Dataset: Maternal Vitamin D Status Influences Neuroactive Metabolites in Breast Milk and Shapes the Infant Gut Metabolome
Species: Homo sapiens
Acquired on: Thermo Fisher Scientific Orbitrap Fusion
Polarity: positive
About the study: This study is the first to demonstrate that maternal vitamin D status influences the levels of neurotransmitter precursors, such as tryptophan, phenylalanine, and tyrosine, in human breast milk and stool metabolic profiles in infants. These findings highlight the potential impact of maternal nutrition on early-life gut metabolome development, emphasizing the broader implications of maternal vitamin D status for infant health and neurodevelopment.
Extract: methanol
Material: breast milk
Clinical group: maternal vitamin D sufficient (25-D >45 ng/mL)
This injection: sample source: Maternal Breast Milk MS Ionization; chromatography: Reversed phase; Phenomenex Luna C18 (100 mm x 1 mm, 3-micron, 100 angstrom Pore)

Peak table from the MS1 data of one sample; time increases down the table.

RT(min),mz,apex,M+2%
25.81,303.2529,3.5e4,-
25.81,417.7871,2.0e4,-
25.82,222.1143,5.9e4,-
25.82,437.7991,5.6e4,-
25.82,221.6182,3.9e4,-
25.82,190.0009,3.0e4,-
25.82,568.9095,2.9e4,-
25.82,418.2838,1.9e4,-
25.82,482.3350,1.6e4,-
25.82,332.2105,2.6e4,-
25.82,434.3010,2.1e4,-
25.82,211.2056,2.0e4,-
25.83,191.6169,1.9e4,-
25.84,417.2860,4.3e4,-
25.84,223.1130,1.5e4,-
25.84,371.2666,1.5e4,-
25.84,602.4391,1.3e4,-
25.85,438.7969,2.1e4,-
25.87,365.2447,2.3e4,-
25.87,371.4010,2.1e4,-
25.87,241.6298,1.5e4,-
25.88,371.3653,3.3e4,-
25.88,408.2996,1.4e4,-
25.89,219.6179,1.5e4,-
25.93,369.3187,1.7e4,-
25.97,372.3027,2.5e4,-
26.01,305.6913,3.8e4,-
26.01,299.2580,3.6e4,-
26.01,471.8303,2.2e4,-
26.01,379.2381,1.7e4,-
26.01,644.4929,1.6e4,-
26.01,329.2686,1.3e4,-
26.02,494.5652,9.2e4,-
26.02,311.2579,2.3e4,-
26.05,495.5686,3.2e4,-
26.05,371.4038,1.7e4,-
26.05,494.3723,1.3e4,-
26.07,600.4671,2.7e4,-
26.08,430.2936,1.5e4,-
26.09,213.6111,2.0e4,-
